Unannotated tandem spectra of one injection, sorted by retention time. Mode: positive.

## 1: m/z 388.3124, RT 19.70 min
109.030 6
129.053 6
133.084 30
137.026 5
160.026 14
205.189 6
251.936 6
267.083 8
269.244 100
285.267 12
328.189 8
328.955 35
329.958 21
332.130 9
370.307 8
371.219 7

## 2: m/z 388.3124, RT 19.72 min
224.175 10
268.277 6
269.309 55
288.201 12
290.194 5
296.298 6
303.166 5
314.342 5
325.260 16
326.322 7
328.071 19
329.185 12
330.081 5
340.275 8
342.337 8
344.906 5
347.234 25
352.198 7
358.226 6
370.305 46
371.300 100
388.311 65

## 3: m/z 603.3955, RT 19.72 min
95.084 17
97.075 4
97.100 6
104.106 60
109.100 12
121.099 8
123.115 5
135.115 6
265.248 5
273.177 7
384.147 5
385.150 9
427.333 5
459.242 100
486.259 7
518.313 44

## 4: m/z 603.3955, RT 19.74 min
273.177 4
518.281 100
541.829 4
543.908 6
545.466 20
557.329 4
585.401 26
586.409 8

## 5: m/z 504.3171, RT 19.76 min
363.390 40
445.269 5
486.337 18
487.321 100

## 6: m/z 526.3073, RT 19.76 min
95.084 5
104.106 5
106.048 100
109.100 7
120.965 12
133.084 46
155.008 13
164.006 8
173.017 5
177.109 7
184.071 59
185.074 18
186.075 18
313.914 5
332.931 5
341.300 76
354.298 5
355.923 7
363.283 15
385.265 8
467.247 5
483.242 11

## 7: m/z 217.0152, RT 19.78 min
111.043 4
114.090 3
115.049 1
120.981 1
133.100 1
138.991 3
147.115 1
155.068 14
157.095 2
158.010 1
158.995 1
161.093 1
161.131 1
173.078 8
174.969 1
175.983 1
177.006 8
187.001 2
189.124 1
193.993 1
199.095 1
217.015 100

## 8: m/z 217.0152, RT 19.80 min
106.092 5
115.078 7
119.116 5
147.099 10
155.018 35
157.099 78
158.002 6
159.040 9
161.113 9
169.220 5
173.074 43
175.138 11
175.969 36
185.099 5
199.144 100
200.059 12

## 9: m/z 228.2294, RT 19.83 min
113.040 5
150.166 9
152.989 10
154.068 5
187.145 7
192.189 16
200.162 12
210.216 100
211.196 34

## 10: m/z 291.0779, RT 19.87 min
95.084 23
107.084 14
109.100 33
121.027 12
121.100 30
123.115 21
133.100 17
135.115 17
147.114 11
149.131 9
175.145 21
179.067 10
179.104 100
189.161 17
223.165 9
231.085 9
235.166 18
249.180 21
273.125 9
273.217 9
273.257 12
291.080 33

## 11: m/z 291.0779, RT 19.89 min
123.049 7
149.068 6
150.964 13
155.162 8
161.113 7
175.203 6
179.145 47
185.107 7
192.998 13
195.221 7
203.223 5
205.068 8
207.175 5
217.223 13
221.221 5
235.183 52
241.274 7
245.264 34
255.170 13
263.149 7
273.149 100
274.172 10

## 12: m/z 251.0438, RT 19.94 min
117.116 5
123.144 5
135.038 9
145.123 8
153.092 5
161.139 5
163.188 5
167.142 5
175.160 21
177.104 8
183.144 4
193.084 9
195.090 7
205.031 4
209.184 6
215.053 17
232.220 18
233.146 100
234.296 5

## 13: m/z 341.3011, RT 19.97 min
81.094 12
111.112 9
136.058 21
137.128 8
181.075 8
205.230 6
219.245 12
221.163 14
223.091 17
231.106 6
237.180 15
245.147 22
263.124 9
265.270 12
267.250 48
281.246 8
285.281 65
295.188 6
313.310 8
323.233 100
324.342 12
325.013 23

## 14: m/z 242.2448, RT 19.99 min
118.096 4
124.103 5
125.122 4
135.108 10
145.030 5
153.053 7
167.067 5
181.182 12
182.075 14
184.053 8
198.092 7
198.866 7
206.185 19
210.263 11
214.167 11
224.181 100
225.067 29

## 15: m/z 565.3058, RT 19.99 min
95.084 15
97.100 7
98.983 30
109.027 9
109.100 10
123.115 6
133.084 4
155.008 100
193.098 5
225.013 13
341.301 68
427.333 12

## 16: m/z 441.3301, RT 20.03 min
111.126 11
125.164 7
129.050 12
157.066 7
184.985 35
199.025 11
213.025 15
273.065 21
283.312 9
301.259 9
313.240 8
321.120 6
381.207 7
383.262 9
385.319 8
395.307 7
397.313 6
409.829 6
411.506 9
413.259 10
420.066 9
423.276 100

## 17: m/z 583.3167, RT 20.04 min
95.084 6
98.983 10
155.008 100
317.058 4
341.300 49
471.128 4
527.091 9

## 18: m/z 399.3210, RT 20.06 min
95.084 4
97.064 28
105.069 3
109.063 27
109.100 8
111.043 5
123.079 3
127.110 6
129.053 4
199.070 13
203.140 3
253.191 4
257.187 6
269.186 10
271.202 21
295.145 3
296.291 5
299.232 4
343.143 3
363.300 4
381.310 50
399.322 100

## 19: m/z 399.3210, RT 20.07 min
199.095 7
217.270 6
255.130 7
257.281 7
271.227 12
273.238 6
295.225 18
296.274 5
297.254 5
299.148 64
311.185 5
321.264 4
323.307 4
339.392 7
343.300 13
353.393 5
363.344 17
371.415 7
381.313 100

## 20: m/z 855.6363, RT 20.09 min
308.928 20
381.394 21
439.334 44
495.361 20
502.465 31
535.224 33
551.235 20
573.608 32
588.851 21
627.151 62
670.797 38
726.408 51
737.334 25
757.780 41
768.627 44
769.547 57
795.747 27
796.644 34
819.537 25
825.453 18
827.470 20
837.479 100

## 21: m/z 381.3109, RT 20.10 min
173.061 15
175.124 15
177.125 10
187.181 9
199.140 9
203.196 11
213.098 14
215.168 14
219.177 12
237.240 11
253.287 10
255.152 50
257.295 13
259.240 10
269.173 100
271.236 14
297.301 18
321.162 17
323.198 20
325.206 22
353.340 16
363.296 85

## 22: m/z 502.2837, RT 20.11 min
120.965 49
164.006 54
339.285 100
361.266 11
459.242 61
502.282 4

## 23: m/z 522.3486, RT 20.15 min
104.106 45
184.071 100
504.337 8
522.347 17

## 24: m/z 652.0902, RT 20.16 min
115.074 22
143.068 51
163.110 16
164.113 5
171.062 11
184.071 24
219.171 100
220.174 42
400.992 4
477.310 5
539.186 4
540.192 6
595.252 6
596.253 26

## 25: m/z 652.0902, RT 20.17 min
171.050 13
219.132 7
595.399 11
596.308 12
634.447 11
635.099 100

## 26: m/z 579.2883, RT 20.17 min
117.009 22
147.019 12
147.115 45
162.911 17
163.013 16
217.014 13
279.015 18
279.111 12
309.025 18
327.035 26
331.126 14
377.086 11
387.189 14
391.005 100
409.111 21
433.149 19
441.349 85
465.173 14
467.034 11
519.298 34
520.300 13
523.098 27

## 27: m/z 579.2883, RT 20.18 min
391.079 14
409.062 6
441.378 21
465.190 100
467.053 8
519.419 9
520.367 5
521.232 13
523.210 29
549.097 11
561.473 8

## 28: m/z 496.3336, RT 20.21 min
104.106 42
105.109 11
184.071 100
185.074 24
364.014 8
479.325 9

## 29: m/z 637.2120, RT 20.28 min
117.090 4
184.070 13
197.076 4
337.020 7
381.145 10
393.080 13
463.297 28
477.311 7
491.327 36
525.172 34
581.235 100

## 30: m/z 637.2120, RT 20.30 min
427.294 4
457.345 4
463.336 26
477.341 6
490.882 4
491.512 26
505.383 6
552.167 6
576.461 5
577.314 5
578.955 5
581.261 100
618.441 4
619.757 35
628.597 21

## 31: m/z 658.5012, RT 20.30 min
117.089 12
131.068 4
133.084 100
177.109 26
221.135 4

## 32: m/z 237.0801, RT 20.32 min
116.967 100
134.977 11
195.033 67

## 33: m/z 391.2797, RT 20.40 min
71.043 7
113.104 24
148.925 65
166.965 18
260.964 20
279.088 100
373.244 8

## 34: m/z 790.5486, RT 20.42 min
471.409 4
591.406 8
605.583 100
692.392 5
703.122 5
705.445 5
731.638 4
746.596 7
748.184 5
772.448 9
773.654 20

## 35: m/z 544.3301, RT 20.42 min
104.106 53
146.980 15
339.284 9
485.257 100
544.329 5

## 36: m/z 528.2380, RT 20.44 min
95.048 18
95.085 7
97.100 100
104.106 11
106.048 9
107.047 8
109.100 6
111.115 79
123.115 5
125.131 38
133.084 16
134.087 7
137.131 5
139.146 12
195.208 12
201.109 78
283.259 92
290.000 5
290.241 5
343.308 7
469.295 7

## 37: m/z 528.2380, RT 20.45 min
125.096 5
195.131 48
269.158 5
283.146 15
297.009 8
328.248 6
329.255 4
353.154 100
510.293 56
511.235 80

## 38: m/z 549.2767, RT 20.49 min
184.071 35
185.074 6
207.995 30
208.998 6
342.304 22
443.245 6
444.250 24
461.257 19
462.260 100

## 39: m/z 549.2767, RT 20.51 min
184.054 17
207.966 12
443.346 32
444.210 93
461.216 27
462.282 67
489.239 6
491.434 8
493.336 12
513.396 6
514.423 20
530.386 24
531.354 100
532.350 19
540.570 9

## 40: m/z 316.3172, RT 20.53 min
111.022 6
117.018 100
118.102 64
176.168 7
187.093 13
194.142 23
196.121 11
214.019 9
215.189 6
219.960 6
252.283 9
255.068 16
260.056 11
270.199 16
274.196 6
281.297 9
286.215 7
288.935 7
290.791 12
298.169 79
299.237 52
300.860 8

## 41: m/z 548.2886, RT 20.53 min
120.964 4
184.071 36
207.995 29
341.300 24
443.247 24
461.258 100
548.288 35

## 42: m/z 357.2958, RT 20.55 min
91.053 8
105.032 7
115.037 53
117.068 8
227.922 21
267.964 27
282.274 4
287.003 7
298.842 5
316.853 100
326.849 21

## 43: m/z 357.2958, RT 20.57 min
113.099 12
115.000 44
132.940 19
227.150 14
245.106 100
265.297 4
301.127 7
339.305 34
340.263 13

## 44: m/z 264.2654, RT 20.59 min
85.103 9
96.038 15
106.110 9
148.986 13
150.190 8
151.127 23
166.083 27
177.158 31
190.091 15
194.116 41
204.106 65
205.067 12
218.165 17
219.196 18
221.111 28
222.151 47
228.253 14
232.277 26
233.151 13
233.982 8
239.038 12
247.271 100

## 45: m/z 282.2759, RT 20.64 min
121.102 5
135.159 6
149.176 4
211.267 27
247.226 10
252.261 100
264.254 70
265.242 69

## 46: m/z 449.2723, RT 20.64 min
91.053 20
117.008 43
117.068 100
147.019 18
149.034 6
165.029 10
179.044 5
193.098 16
197.054 5
213.005 4
243.015 26
255.135 55
273.177 5
361.092 5
417.154 7

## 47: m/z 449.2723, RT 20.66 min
165.046 7
193.118 7
239.137 5
242.964 59
255.111 100
273.203 6
315.150 4
361.312 4
365.081 5
389.298 13
391.462 6
393.132 59
393.734 4
413.306 4
414.275 4
417.183 16
431.407 46
432.333 16

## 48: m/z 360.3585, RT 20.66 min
119.084 80
240.265 35
360.358 100

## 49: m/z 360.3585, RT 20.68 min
119.024 33
240.202 80
242.231 4
342.170 4
360.363 100

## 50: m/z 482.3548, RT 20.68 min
104.106 100
133.084 10
184.071 19
283.171 4
482.353 43

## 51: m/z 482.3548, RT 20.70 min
104.067 22
283.104 29
341.195 10
464.306 37
465.363 100
482.349 10

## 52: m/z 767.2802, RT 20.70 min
359.042 5
399.073 100
415.104 16
417.083 11
433.114 59
767.279 10

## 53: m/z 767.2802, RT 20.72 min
399.029 28
415.088 100

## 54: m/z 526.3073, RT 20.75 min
106.049 63
133.084 28
155.008 17
173.019 6
177.110 7
327.196 5
341.301 100
354.295 6

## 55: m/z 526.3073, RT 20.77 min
327.186 6
341.303 19
421.251 6
508.362 100
509.371 31

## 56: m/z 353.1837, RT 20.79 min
83.092 90
158.967 69
197.107 5
210.993 40
215.066 55
221.239 5
223.090 11
233.138 7
241.113 10
263.272 5
265.139 5
279.146 8
281.260 37
283.164 9
293.201 13
295.360 7
297.097 66
307.227 5
317.386 7
323.217 14
335.263 100
336.267 13

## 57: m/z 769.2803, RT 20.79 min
399.073 5
400.075 5
401.071 53
417.102 23
419.080 5
433.114 11
434.117 10
435.112 100
769.279 97

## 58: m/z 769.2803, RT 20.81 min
401.095 29
415.232 7
416.127 9
417.115 100
563.297 13
621.243 15

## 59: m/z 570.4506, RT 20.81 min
97.100 4
117.089 9
133.084 100
177.110 28
371.223 5
465.228 61
483.239 87

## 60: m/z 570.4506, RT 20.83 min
371.257 5
465.310 10
483.266 11
553.455 100

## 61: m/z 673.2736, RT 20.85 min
198.989 7
331.081 17
387.143 19
505.087 22
561.148 100
617.210 67
673.271 12

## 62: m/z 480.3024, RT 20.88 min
104.106 15
155.008 4
184.070 5
240.096 6
308.290 7
339.285 100

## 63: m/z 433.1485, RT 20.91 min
215.068 10
223.072 8
244.957 11
271.149 6
279.074 28
320.979 41
322.964 7
335.124 43
377.078 100

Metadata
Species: Homo sapiens
MS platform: LTQ Orbitrap Velos
Extract: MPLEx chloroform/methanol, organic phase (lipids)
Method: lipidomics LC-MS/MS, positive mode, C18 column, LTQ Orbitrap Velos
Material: cultured lung cells, lipid extract
Strain: Calu-3
Treatment: mock infection
Time: 24 h
Title: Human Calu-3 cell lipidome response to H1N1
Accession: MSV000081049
